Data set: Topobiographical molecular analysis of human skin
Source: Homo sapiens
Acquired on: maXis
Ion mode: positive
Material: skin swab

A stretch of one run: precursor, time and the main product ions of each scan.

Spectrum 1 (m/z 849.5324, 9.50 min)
|m/e|norm. int.|
|---:|---:|
|133.089|147|
|205.196|164|
|283.259|999|
|284.260|147|
|295.208|142|
|337.097|164|
|365.130|218|
|371.094|186|
|383.169|142|
|510.307|186|
|533.413|153|
|637.488|147|
|723.429|202|
|847.687|147|

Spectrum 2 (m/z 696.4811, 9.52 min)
|m/e|norm. int.|
|---:|---:|
|115.111|70|
|117.089|45|
|173.151|90|
|231.194|52|
|233.174|58|
|309.277|33|
|685.019|71|
|685.518|77|
|693.531|867|
|694.033|999|
|694.533|531|

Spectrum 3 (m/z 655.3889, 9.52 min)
|m/e|norm. int.|
|---:|---:|
|121.103|123|
|227.124|134|
|297.975|128|
|309.276|999|
|312.297|171|
|329.298|134|
|337.103|358|
|338.106|433|
|339.106|331|
|388.772|134|
|587.454|417|
|588.465|134|
|589.479|256|
|653.524|331|

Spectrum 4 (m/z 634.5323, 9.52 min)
|m/e|norm. int.|
|---:|---:|
|151.118|128|
|177.088|179|
|227.200|218|
|255.230|999|
|256.233|152|
|283.260|638|
|284.261|194|
|337.102|295|
|338.107|124|
|363.247|159|
|365.137|167|
|433.344|190|
|615.548|171|
|632.580|264|

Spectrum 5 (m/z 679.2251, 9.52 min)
|m/e|norm. int.|
|---:|---:|
|255.225|30|
|283.262|54|
|337.103|392|
|338.103|80|
|339.102|34|
|365.133|999|
|366.136|210|
|367.132|53|
|676.597|49|
|677.429|37|
|677.500|35|
|677.577|30|

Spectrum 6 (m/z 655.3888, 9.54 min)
|m/e|norm. int.|
|---:|---:|
|129.058|143|
|195.111|143|
|277.178|172|
|295.190|325|
|309.277|999|
|310.278|202|
|337.102|826|
|338.110|507|
|339.109|320|
|459.365|325|
|587.462|472|
|588.476|143|
|589.471|251|
|653.535|192|

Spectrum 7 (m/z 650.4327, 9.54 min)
|m/e|norm. int.|
|---:|---:|
|177.088|443|
|311.293|443|
|312.301|105|
|329.230|61|
|333.197|63|
|337.103|999|
|338.105|301|
|365.136|63|
|377.191|76|
|378.202|63|
|511.390|79|
|647.450|70|
|647.541|65|
|648.567|87|

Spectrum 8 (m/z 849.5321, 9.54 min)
|m/e|norm. int.|
|---:|---:|
|283.260|999|
|284.268|318|
|337.106|263|
|365.135|248|
|509.302|356|
|533.415|302|
|597.297|287|
|709.409|263|
|723.423|287|
|724.428|248|
|725.435|232|
|845.606|271|
|846.578|225|
|847.664|256|

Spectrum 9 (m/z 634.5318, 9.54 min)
|m/e|norm. int.|
|---:|---:|
|199.172|146|
|227.195|109|
|255.230|595|
|256.229|324|
|257.235|109|
|273.206|105|
|283.260|999|
|284.261|138|
|337.102|170|
|433.353|218|
|550.452|138|
|616.555|129|
|632.495|150|
|632.574|263|

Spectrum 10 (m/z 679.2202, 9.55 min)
|m/e|norm. int.|
|---:|---:|
|283.259|50|
|337.103|576|
|338.105|114|
|365.135|999|
|366.137|215|
|367.139|42|
|676.598|39|
|677.578|47|

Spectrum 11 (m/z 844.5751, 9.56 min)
|m/e|norm. int.|
|---:|---:|
|129.056|611|
|197.117|611|
|215.126|999|
|276.902|447|
|341.268|477|
|365.131|477|
|555.385|656|
|556.393|477|
|577.370|537|
|681.634|477|
|723.414|477|
|827.587|626|
|840.642|656|
|842.701|850|

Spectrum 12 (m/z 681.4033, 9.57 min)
|m/e|norm. int.|
|---:|---:|
|173.153|105|
|337.102|442|
|338.106|172|
|338.312|37|
|365.133|999|
|366.136|263|
|367.139|63|
|679.534|30|

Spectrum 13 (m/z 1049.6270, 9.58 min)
|m/e|norm. int.|
|---:|---:|
|124.121|545|
|133.103|522|
|243.930|681|
|310.273|795|
|473.201|545|
|710.409|522|
|777.483|590|
|831.295|522|
|907.628|545|
|923.539|590|
|926.757|568|
|1045.756|545|
|1046.718|931|
|1047.673|999|

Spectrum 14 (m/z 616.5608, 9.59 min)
|m/e|norm. int.|
|---:|---:|
|267.231|189|
|269.246|999|
|270.251|311|
|283.261|814|
|284.260|157|
|297.274|130|
|309.277|370|
|311.293|153|
|312.303|138|
|365.129|150|
|549.462|106|
|599.571|201|
|600.551|197|
|613.477|150|

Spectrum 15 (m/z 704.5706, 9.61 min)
|m/e|norm. int.|
|---:|---:|
|163.072|74|
|164.078|37|
|261.107|92|
|281.244|62|
|309.276|90|
|310.278|90|
|344.154|32|
|365.135|999|
|366.135|173|
|701.638|31|
|702.620|75|

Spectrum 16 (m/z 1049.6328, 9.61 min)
|m/e|norm. int.|
|---:|---:|
|107.085|519|
|211.140|519|
|269.244|779|
|309.276|779|
|337.103|659|
|495.285|620|
|509.317|679|
|603.518|999|
|623.447|579|
|709.420|579|
|923.530|679|
|924.545|659|
|1045.718|739|
|1046.718|599|

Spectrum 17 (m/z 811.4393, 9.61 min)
|m/e|norm. int.|
|---:|---:|
|113.059|35|
|185.136|35|
|233.172|49|
|243.176|39|
|283.263|177|
|284.264|71|
|365.134|999|
|366.140|137|
|367.143|65|
|587.467|53|
|807.580|35|
|808.683|147|
|809.639|58|
|809.680|76|

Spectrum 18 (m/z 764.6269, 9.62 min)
|m/e|norm. int.|
|---:|---:|
|117.091|72|
|141.117|55|
|153.124|64|
|167.146|45|
|199.066|45|
|283.262|999|
|284.266|292|
|303.121|45|
|307.260|72|
|320.231|46|
|365.137|74|
|469.329|52|
|762.573|79|
|762.677|487|

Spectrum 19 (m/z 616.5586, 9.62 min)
|m/e|norm. int.|
|---:|---:|
|95.085|127|
|201.161|80|
|269.246|999|
|270.249|202|
|283.260|640|
|284.265|210|
|309.277|391|
|311.291|154|
|337.104|104|
|523.443|77|
|584.423|74|
|599.557|136|
|600.570|92|
|614.518|95|

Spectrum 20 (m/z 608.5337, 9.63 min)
|m/e|norm. int.|
|---:|---:|
|125.089|91|
|262.251|344|
|263.252|152|
|264.864|91|
|267.153|223|
|365.131|125|
|561.552|101|
|572.537|263|
|573.542|108|
|590.548|999|
|591.550|533|
|592.558|128|
|605.474|159|
|605.507|108|

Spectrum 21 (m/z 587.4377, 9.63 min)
|m/e|norm. int.|
|---:|---:|
|91.060|91|
|141.113|103|
|149.043|118|
|281.248|138|
|283.261|999|
|284.260|158|
|285.265|126|
|365.135|138|
|514.444|103|
|549.448|111|
|571.520|115|
|572.532|194|
|584.450|95|
|585.441|138|

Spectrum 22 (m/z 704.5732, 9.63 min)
|m/e|norm. int.|
|---:|---:|
|105.033|49|
|141.111|69|
|163.076|70|
|281.246|97|
|309.277|202|
|310.280|104|
|343.154|47|
|365.134|999|
|366.136|183|
|367.139|35|
|701.495|78|
|701.536|60|
|701.649|59|
|702.627|61|

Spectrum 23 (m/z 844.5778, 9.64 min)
|m/e|norm. int.|
|---:|---:|
|115.110|397|
|129.056|672|
|243.176|489|
|337.102|367|
|341.267|999|
|342.270|448|
|365.137|622|
|366.127|428|
|487.322|397|
|509.297|509|
|555.385|570|
|587.458|642|
|827.590|918|
|828.593|469|

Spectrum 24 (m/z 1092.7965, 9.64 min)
|m/e|norm. int.|
|---:|---:|
|123.116|60|
|251.095|48|
|309.277|999|
|310.280|223|
|311.282|48|
|385.229|48|
|529.421|48|
|529.459|72|
|533.415|54|
|545.332|58|
|587.461|72|
|747.492|64|
|748.514|74|
|1016.253|62|

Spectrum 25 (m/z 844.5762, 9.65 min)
|m/e|norm. int.|
|---:|---:|
|111.042|849|
|337.103|548|
|341.267|720|
|342.266|516|
|365.128|473|
|469.313|451|
|555.385|999|
|556.386|365|
|723.425|473|
|827.581|989|
|828.580|398|
|841.677|559|
|842.135|430|
|842.619|398|

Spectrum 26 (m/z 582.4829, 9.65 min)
|m/e|norm. int.|
|---:|---:|
|143.079|50|
|209.114|55|
|237.219|52|
|261.253|50|
|285.154|61|
|298.253|59|
|311.255|999|
|312.251|68|
|313.272|74|
|325.270|68|
|365.135|126|
|547.466|159|
|548.471|98|
|568.450|55|

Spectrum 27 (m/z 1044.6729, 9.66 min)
|m/e|norm. int.|
|---:|---:|
|101.057|386|
|111.043|257|
|129.053|999|
|133.084|247|
|133.100|287|
|341.268|366|
|523.369|257|
|587.447|287|
|709.414|317|
|923.546|346|
|1027.682|307|
|1042.291|297|
|1042.745|287|
|1042.788|386|

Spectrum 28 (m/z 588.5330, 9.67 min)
|m/e|norm. int.|
|---:|---:|
|105.066|89|
|219.132|92|
|227.198|115|
|246.164|96|
|255.229|640|
|256.231|144|
|262.253|126|
|283.262|999|
|284.266|326|
|389.326|133|
|395.365|92|
|572.534|118|
|573.567|130|
|585.448|100|

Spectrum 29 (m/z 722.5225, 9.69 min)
|m/e|norm. int.|
|---:|---:|
|115.109|482|
|173.151|413|
|175.132|172|
|261.100|166|
|283.259|999|
|284.261|304|
|298.740|247|
|309.273|218|
|381.107|396|
|714.042|235|
|714.539|270|
|719.497|155|
|720.196|241|
|720.626|603|

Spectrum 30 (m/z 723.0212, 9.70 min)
|m/e|norm. int.|
|---:|---:|
|117.091|210|
|173.152|649|
|231.190|152|
|283.261|999|
|285.268|144|
|365.133|201|
|379.167|160|
|381.109|152|
|714.533|214|
|715.032|218|
|720.200|160|
|720.541|177|
|720.629|695|
|721.317|904|

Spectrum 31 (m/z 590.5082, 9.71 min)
|m/e|norm. int.|
|---:|---:|
|122.101|50|
|199.165|194|
|227.199|91|
|255.229|999|
|256.236|118|
|269.246|68|
|283.261|569|
|284.263|101|
|310.311|62|
|366.132|54|
|389.323|64|
|496.413|54|
|573.503|110|
|588.546|62|

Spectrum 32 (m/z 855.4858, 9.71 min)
|m/e|norm. int.|
|---:|---:|
|177.087|999|
|217.080|482|
|226.950|551|
|239.232|655|
|270.253|500|
|284.267|655|
|311.287|568|
|312.293|551|
|345.130|586|
|366.132|482|
|378.197|517|
|851.574|792|
|852.595|551|
|852.708|568|

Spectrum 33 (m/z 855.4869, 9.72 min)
|m/e|norm. int.|
|---:|---:|
|269.710|759|
|283.259|859|
|337.113|699|
|345.132|719|
|365.133|619|
|387.276|559|
|400.303|559|
|534.397|559|
|545.233|839|
|852.582|999|
|852.636|719|
|852.712|919|
|853.660|719|
|853.716|779|

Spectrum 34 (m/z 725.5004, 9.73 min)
|m/e|norm. int.|
|---:|---:|
|115.111|108|
|117.090|59|
|173.150|144|
|231.192|89|
|233.169|53|
|327.761|59|
|337.099|74|
|381.103|78|
|714.536|71|
|722.320|98|
|722.465|54|
|722.548|938|
|723.050|999|
|723.551|275|

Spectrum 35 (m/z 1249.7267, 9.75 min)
|m/e|norm. int.|
|---:|---:|
|147.064|479|
|261.105|420|
|329.255|439|
|341.262|420|
|365.132|579|
|397.215|420|
|443.352|500|
|513.434|459|
|675.507|439|
|728.034|619|
|1245.811|479|
|1245.867|679|
|1246.841|999|
|1247.067|479|

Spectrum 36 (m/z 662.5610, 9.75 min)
|m/e|norm. int.|
|---:|---:|
|255.231|324|
|269.244|408|
|281.244|999|
|283.261|831|
|284.267|366|
|309.276|361|
|310.282|288|
|311.286|272|
|365.134|502|
|619.493|340|
|659.559|324|
|659.598|371|
|660.506|288|
|660.573|920|

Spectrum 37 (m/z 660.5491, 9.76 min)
|m/e|norm. int.|
|---:|---:|
|175.136|141|
|225.183|215|
|253.218|138|
|269.247|288|
|281.245|999|
|282.250|144|
|283.263|170|
|284.262|160|
|309.277|474|
|310.280|282|
|337.200|163|
|365.135|144|
|467.324|141|
|658.597|157|

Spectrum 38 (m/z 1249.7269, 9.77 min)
|m/e|norm. int.|
|---:|---:|
|132.988|658|
|202.851|545|
|291.864|568|
|329.148|681|
|337.233|590|
|549.445|726|
|588.483|772|
|709.420|522|
|1063.521|522|
|1123.641|999|
|1245.831|840|
|1246.856|863|
|1246.893|522|
|1247.922|613|

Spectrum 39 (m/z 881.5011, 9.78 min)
|m/e|norm. int.|
|---:|---:|
|88.049|341|
|164.025|341|
|177.088|873|
|242.845|316|
|269.247|771|
|309.277|329|
|311.285|620|
|337.304|999|
|365.135|379|
|726.045|367|
|877.575|379|
|878.599|379|
|878.724|759|
|879.721|683|

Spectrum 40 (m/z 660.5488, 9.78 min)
|m/e|norm. int.|
|---:|---:|
|151.076|128|
|175.133|120|
|225.071|206|
|225.185|166|
|227.198|128|
|257.250|124|
|281.247|999|
|282.250|135|
|283.259|393|
|284.260|241|
|309.279|471|
|311.286|124|
|575.457|177|
|658.515|177|

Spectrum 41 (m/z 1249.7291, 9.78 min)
|m/e|norm. int.|
|---:|---:|
|112.046|999|
|174.939|726|
|226.949|636|
|353.227|636|
|397.397|756|
|397.917|696|
|409.231|787|
|621.581|696|
|641.501|666|
|709.406|666|
|785.735|636|
|944.044|636|
|1245.868|847|
|1246.820|726|

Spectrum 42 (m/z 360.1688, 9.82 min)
|m/e|norm. int.|
|---:|---:|
|105.032|213|
|163.074|999|
|164.078|106|

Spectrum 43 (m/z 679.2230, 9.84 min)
|m/e|norm. int.|
|---:|---:|
|151.110|41|
|175.138|31|
|264.867|32|
|283.258|78|
|284.259|34|
|337.101|523|
|338.103|96|
|339.109|33|
|365.134|999|
|366.137|262|
|367.144|35|
|533.414|33|
|664.463|36|
|677.435|64|

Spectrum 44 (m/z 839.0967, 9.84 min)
|m/e|norm. int.|
|---:|---:|
|115.108|999|
|116.121|391|
|117.089|632|
|173.153|735|
|261.108|528|
|291.213|540|
|309.274|448|
|310.274|677|
|337.105|563|
|338.105|344|
|346.159|494|
|381.107|586|
|835.699|597|
|836.712|379|

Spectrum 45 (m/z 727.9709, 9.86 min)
|m/e|norm. int.|
|---:|---:|
|173.152|134|
|231.193|77|
|297.275|68|
|337.102|185|
|338.108|64|
|365.133|79|
|383.114|72|
|717.020|110|
|724.063|102|
|724.566|113|
|724.842|64|
|725.027|806|
|725.529|999|
|726.036|238|

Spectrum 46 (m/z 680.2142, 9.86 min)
|m/e|norm. int.|
|---:|---:|
|283.264|39|
|337.102|504|
|338.105|114|
|365.135|999|
|366.135|276|
|367.139|74|
|677.446|35|
|677.574|32|

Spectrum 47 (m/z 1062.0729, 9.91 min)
|m/e|norm. int.|
|---:|---:|
|112.084|260|
|141.112|999|
|142.114|169|
|163.034|63|
|230.948|72|
|255.157|66|
|337.100|69|
|352.174|69|
|370.196|66|
|372.084|63|
|381.318|80|
|404.243|66|
|606.957|63|
|975.641|74|

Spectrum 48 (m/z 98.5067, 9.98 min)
|m/e|norm. int.|
|---:|---:|
|89.505|999|
|91.500|510|

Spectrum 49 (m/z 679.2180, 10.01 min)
|m/e|norm. int.|
|---:|---:|
|106.035|40|
|263.872|40|
|320.815|40|
|327.397|44|
|337.104|550|
|338.108|138|
|365.133|999|
|366.135|151|
|367.145|49|
|446.464|40|
|535.562|40|
|537.219|40|
|562.443|42|
|589.167|40|

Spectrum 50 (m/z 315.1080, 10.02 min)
|m/e|norm. int.|
|---:|---:|
|105.027|362|
|106.028|65|
|112.122|67|
|149.052|999|
|150.056|102|
|151.055|110|
|177.081|694|
|178.082|105|
|192.901|62|
|203.999|65|
|231.885|70|
|245.886|70|
|246.851|67|
|275.876|97|

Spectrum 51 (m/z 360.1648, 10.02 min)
|m/e|norm. int.|
|---:|---:|
|105.028|194|
|163.067|999|
|164.071|133|
|177.084|32|
